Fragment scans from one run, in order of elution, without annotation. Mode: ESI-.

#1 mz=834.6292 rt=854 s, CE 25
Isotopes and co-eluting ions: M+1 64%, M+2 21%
100.9325 (8), 115.9197 (100), 152.9952 (6), 158.9746 (67), 283.2645 (22), 301.2138 (5), 303.2323 (12), 419.2569 (10), 437.2657 (5), 747.4971 (10), 766.5393 (6)

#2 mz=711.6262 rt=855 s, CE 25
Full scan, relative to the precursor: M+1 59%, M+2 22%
75.0004 (32), 103.9607 (36), 110.9312 (38), 182.8480 (39), 232.0672 (37), 301.2115 (100), 665.6328 (41)

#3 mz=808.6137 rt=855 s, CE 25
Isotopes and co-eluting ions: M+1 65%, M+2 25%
100.9324 (8), 115.9196 (100), 158.9746 (75)

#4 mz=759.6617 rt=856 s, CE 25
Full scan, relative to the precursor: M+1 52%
76.4715 (30), 84.0081 (100), 84.4199 (28), 212.5391 (31), 277.4339 (32), 627.5209 (56), 674.6425 (52)

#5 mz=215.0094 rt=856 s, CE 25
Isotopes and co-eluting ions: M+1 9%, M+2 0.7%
214.9605 (1), 214.9705 (1), 215.0092 (100), 215.0483 (1), 215.0580 (1), 215.1272 (1)

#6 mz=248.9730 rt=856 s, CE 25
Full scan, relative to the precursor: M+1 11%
112.9846 (6), 154.9726 (1), 248.9729 (100)

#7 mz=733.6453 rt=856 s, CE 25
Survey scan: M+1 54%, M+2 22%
82.9534 (8), 83.0239 (32), 84.0079 (100), 168.0522 (6), 234.0912 (5), 301.2021 (8), 301.2357 (9), 381.3928 (6), 392.3901 (7), 415.9674 (7), 434.3690 (6), 542.9972 (5), 622.5881 (6), 648.6281 (39), 725.5547 (6)

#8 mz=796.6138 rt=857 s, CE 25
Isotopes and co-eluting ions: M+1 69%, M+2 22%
110.9408 (9), 112.9843 (11), 115.9197 (100), 129.0366 (8), 158.9745 (75), 224.9640 (9), 301.2110 (22)

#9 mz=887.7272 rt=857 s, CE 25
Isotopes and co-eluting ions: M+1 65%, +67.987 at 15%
76.0563 (4), 168.0423 (11), 168.9213 (4), 247.2751 (5), 386.4033 (5), 559.7698 (5), 827.7014 (100), 864.7393 (6)

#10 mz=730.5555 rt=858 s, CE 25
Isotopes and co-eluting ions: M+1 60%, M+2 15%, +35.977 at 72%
78.9178 (11), 80.9157 (100)

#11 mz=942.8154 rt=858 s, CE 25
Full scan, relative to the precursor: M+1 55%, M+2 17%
112.9847 (5), 151.1826 (4), 220.1457 (14), 221.1543 (74), 236.1050 (100), 267.9258 (5), 279.2322 (6), 293.1760 (100), 301.2196 (16), 314.7397 (5), 609.7816 (4), 635.0124 (5), 778.3215 (4), 869.3135 (5), 882.6950 (9)

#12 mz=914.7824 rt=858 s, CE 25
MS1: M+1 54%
265.1475 (100), 301.2050 (10), 301.2477 (6)

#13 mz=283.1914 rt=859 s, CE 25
110.9450 (13), 137.9179 (10), 221.1909 (11), 265.1809 (18), 283.1948 (100)

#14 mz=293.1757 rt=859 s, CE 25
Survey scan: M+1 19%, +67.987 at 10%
193.1592 (15), 220.1464 (17), 221.1542 (73), 236.1051 (100), 249.1855 (8), 293.1774 (55)

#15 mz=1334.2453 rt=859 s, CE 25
83.0793 (36), 206.1742 (40), 251.2184 (35), 301.2358 (89), 684.6061 (100), 932.2368 (41), 971.5333 (47)

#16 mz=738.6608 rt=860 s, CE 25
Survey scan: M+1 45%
87.0076 (11), 88.0028 (13), 88.9869 (5), 89.0234 (100), 255.2323 (6), 303.2328 (17), 340.2865 (7)

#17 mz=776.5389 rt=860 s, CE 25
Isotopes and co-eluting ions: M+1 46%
126.9042 (100), 127.0395 (6)

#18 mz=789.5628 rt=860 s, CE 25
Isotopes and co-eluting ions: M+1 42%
96.9589 (8), 99.9246 (11), 139.0062 (47), 491.3086 (5), 505.3247 (7), 523.3331 (8), 743.5540 (100)

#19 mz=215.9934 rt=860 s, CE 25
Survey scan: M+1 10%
144.0080 (2), 215.9936 (100)

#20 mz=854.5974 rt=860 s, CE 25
224.0676 (5), 281.7860 (4), 283.2643 (42), 301.2266 (12), 303.2331 (100), 508.3427 (11), 794.5695 (66), 808.6793 (4)

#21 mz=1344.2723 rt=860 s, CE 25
301.2206 (5), 392.3896 (5), 648.6306 (100)

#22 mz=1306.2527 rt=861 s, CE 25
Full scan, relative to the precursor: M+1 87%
85.8630 (1), 99.9984 (1), 117.8414 (1), 145.1381 (4), 229.0581 (2), 612.6069 (2), 656.6248 (1), 674.6313 (8), 1306.2529 (100)

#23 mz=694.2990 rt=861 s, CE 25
392.3900 (12), 618.6177 (5), 648.6304 (100)

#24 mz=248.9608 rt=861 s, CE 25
112.9846 (100)

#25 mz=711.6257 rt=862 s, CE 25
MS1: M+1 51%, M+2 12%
110.9386 (38), 144.8983 (39), 301.2271 (100), 341.7902 (36), 606.1179 (39)

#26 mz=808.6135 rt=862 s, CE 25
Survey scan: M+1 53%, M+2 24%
100.9325 (13), 115.9197 (100), 158.9747 (82)

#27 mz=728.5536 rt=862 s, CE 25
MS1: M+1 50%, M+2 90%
78.9177 (100), 301.2141 (4)

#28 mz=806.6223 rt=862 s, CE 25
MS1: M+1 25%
83.0936 (4), 98.9381 (9), 113.9252 (100), 114.9111 (5), 156.9802 (79), 157.0499 (9), 158.8923 (14), 255.2318 (14), 281.2482 (7), 301.2231 (9), 303.2345 (5), 402.4277 (6), 405.8553 (5), 628.5271 (9), 719.4659 (6), 746.5594 (12), 760.6186 (6)

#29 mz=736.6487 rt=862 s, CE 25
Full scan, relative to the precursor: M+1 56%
87.0076 (100), 301.2056 (6), 301.2385 (8)

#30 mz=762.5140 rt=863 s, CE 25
112.9846 (100)

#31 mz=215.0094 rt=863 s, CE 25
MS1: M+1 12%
214.9601 (1), 215.0094 (100), 215.1278 (1)

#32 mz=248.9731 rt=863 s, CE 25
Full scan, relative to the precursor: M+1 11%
112.9846 (7), 248.9730 (100)

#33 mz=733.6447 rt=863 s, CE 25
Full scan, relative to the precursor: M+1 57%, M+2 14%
80.9156 (6), 82.9531 (9), 83.0241 (24), 84.0080 (100), 91.8944 (5), 107.8710 (4), 301.2232 (12), 392.3914 (6), 648.6308 (38)

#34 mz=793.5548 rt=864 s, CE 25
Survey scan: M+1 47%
75.9274 (11), 103.9188 (18), 301.2191 (36), 509.3160 (15), 703.5472 (15), 733.5267 (15), 747.5494 (50), 775.5131 (15), 793.5531 (100)

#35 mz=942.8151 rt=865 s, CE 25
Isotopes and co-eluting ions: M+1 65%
112.9843 (7), 197.2326 (7), 220.1460 (13), 221.1542 (53), 229.2836 (8), 236.1052 (95), 293.1760 (100), 464.2476 (8), 848.0092 (8)

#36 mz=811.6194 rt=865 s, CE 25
78.9577 (18), 115.9198 (93), 116.9197 (52), 117.9180 (49), 152.9948 (43), 158.9746 (59), 159.9756 (34), 160.9742 (40), 162.8925 (15), 175.7977 (11), 231.2594 (15), 283.2648 (71), 284.2672 (50), 303.2349 (16), 304.2363 (17), 419.2578 (41), 420.2612 (42), 437.2680 (22), 456.3947 (12), 681.2157 (12), 724.5036 (100)

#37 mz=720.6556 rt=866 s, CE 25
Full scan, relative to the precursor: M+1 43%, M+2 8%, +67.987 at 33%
301.2024 (4), 301.2355 (8), 307.1051 (4), 642.6227 (6), 674.6427 (100)

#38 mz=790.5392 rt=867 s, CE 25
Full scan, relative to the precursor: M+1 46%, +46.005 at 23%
110.9405 (11), 139.0061 (12), 140.0103 (9), 141.0014 (10), 202.0273 (8), 213.8569 (8), 228.8912 (15), 255.2334 (13), 283.2692 (65), 327.2318 (100), 656.6863 (11), 668.0719 (9), 744.5587 (40), 790.5303 (50)

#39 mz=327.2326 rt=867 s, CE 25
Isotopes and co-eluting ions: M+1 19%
75.0075 (26), 110.9361 (17), 171.1033 (16), 283.2423 (51), 301.2099 (48), 327.2280 (100)

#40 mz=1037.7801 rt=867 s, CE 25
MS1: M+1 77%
279.2327 (100), 281.2485 (96), 283.2636 (16), 301.9828 (5), 357.1470 (5), 465.2267 (6), 1037.7770 (56)

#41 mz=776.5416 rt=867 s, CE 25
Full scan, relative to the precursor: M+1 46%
126.9040 (100), 301.2296 (6)

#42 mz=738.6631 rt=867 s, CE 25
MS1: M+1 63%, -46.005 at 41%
89.0233 (100), 120.0476 (4), 255.2330 (17), 262.2082 (4), 267.7302 (4), 303.2330 (46), 437.0794 (5), 551.5839 (4), 606.6589 (5)

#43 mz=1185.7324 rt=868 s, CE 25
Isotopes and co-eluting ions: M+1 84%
78.9578 (18), 90.1249 (11), 110.9390 (14), 144.9003 (14), 152.9948 (100), 168.0512 (15), 279.2332 (64), 301.2035 (21), 301.2426 (26), 415.2271 (21), 433.2378 (42), 611.9417 (13), 695.4671 (32), 723.7207 (12), 1073.0885 (14), 1185.7281 (62)

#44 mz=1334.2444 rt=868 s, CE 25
91.9824 (43), 271.2257 (46), 281.7556 (58), 301.2021 (94), 301.2421 (100), 390.8881 (50), 692.7133 (49), 1069.7319 (54)

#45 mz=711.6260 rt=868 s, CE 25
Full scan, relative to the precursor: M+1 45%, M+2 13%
92.1242 (56), 145.8845 (44), 242.8151 (48), 301.2004 (89), 301.2367 (100)

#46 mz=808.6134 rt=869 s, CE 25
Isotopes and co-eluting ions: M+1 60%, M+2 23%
100.9325 (8), 115.9197 (100), 158.9747 (75)

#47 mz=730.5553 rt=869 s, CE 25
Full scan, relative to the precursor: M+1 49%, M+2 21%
78.9176 (12), 80.9156 (100)

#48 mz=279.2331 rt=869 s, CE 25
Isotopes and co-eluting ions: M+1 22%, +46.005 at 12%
116.8865 (2), 279.2326 (100)

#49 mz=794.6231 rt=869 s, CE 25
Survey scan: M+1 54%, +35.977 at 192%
115.9192 (5), 144.9910 (5), 219.0658 (4), 283.2637 (4), 303.2328 (7), 764.5742 (11), 779.5986 (100), 794.6257 (59)

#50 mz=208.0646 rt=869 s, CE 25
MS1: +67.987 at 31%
146.8558 (2), 208.0643 (100)

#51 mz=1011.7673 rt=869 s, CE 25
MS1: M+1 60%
110.9393 (15), 169.0530 (13), 219.1859 (13), 255.2328 (43), 279.2333 (100), 283.2635 (81), 612.5388 (13), 629.1816 (16), 651.1819 (14), 773.1826 (17), 1011.7720 (83)

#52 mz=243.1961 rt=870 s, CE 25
110.0234 (7), 110.9384 (7), 146.9600 (38), 150.9595 (5), 174.9553 (100), 200.0548 (8), 225.1491 (14), 243.1974 (54)

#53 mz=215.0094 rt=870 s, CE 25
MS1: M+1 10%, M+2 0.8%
214.9602 (1), 215.0092 (100), 215.0577 (1), 215.1276 (1)

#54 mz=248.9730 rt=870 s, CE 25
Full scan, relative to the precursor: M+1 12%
112.9846 (9), 152.9771 (1), 154.9729 (3), 248.9729 (100)

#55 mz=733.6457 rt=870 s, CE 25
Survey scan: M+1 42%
84.0079 (100), 226.2840 (50), 301.2283 (72), 343.1337 (30), 370.9117 (27), 648.6250 (47)

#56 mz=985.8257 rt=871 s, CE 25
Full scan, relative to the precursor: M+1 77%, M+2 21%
177.0918 (27), 461.3636 (100), 461.4324 (7), 729.5858 (8), 812.5140 (4), 985.8113 (7)

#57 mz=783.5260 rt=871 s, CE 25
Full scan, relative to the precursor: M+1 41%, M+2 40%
88.0599 (33), 217.8546 (32), 503.2853 (35), 783.5192 (100)

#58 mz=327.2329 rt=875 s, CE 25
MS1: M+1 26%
75.0076 (32), 110.9424 (17), 146.8999 (16), 283.2428 (59), 301.2013 (26), 301.2401 (36), 327.2291 (100)

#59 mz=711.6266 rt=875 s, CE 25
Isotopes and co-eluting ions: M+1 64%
220.0551 (18), 246.1099 (16), 266.3313 (16), 301.2096 (31), 665.6530 (100), 690.3018 (18)

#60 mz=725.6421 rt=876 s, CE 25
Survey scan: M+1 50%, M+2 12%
275.9998 (81), 301.2039 (98), 440.0258 (90), 528.3919 (100), 606.6750 (97)

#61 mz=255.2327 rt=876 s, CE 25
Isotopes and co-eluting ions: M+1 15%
186.9283 (11), 255.2325 (100)

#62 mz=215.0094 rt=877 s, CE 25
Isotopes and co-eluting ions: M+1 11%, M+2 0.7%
214.9609 (1), 214.9702 (1), 215.0092 (100), 215.0482 (1), 215.0585 (1), 215.1273 (1)

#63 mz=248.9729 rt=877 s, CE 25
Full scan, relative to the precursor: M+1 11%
112.9845 (7), 154.9726 (2), 248.9727 (100)

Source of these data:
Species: Mus musculus
MS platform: Thermo Q Exactive Plus Orbitrap
Preparation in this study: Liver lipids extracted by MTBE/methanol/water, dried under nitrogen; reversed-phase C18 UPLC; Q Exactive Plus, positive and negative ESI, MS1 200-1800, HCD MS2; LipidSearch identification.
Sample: time: 3 h NAC; method: negative mode, reversed phase C18; material: liver; genotype: wild type; treatment: 24 h fasting then N-acetylcysteine
Project: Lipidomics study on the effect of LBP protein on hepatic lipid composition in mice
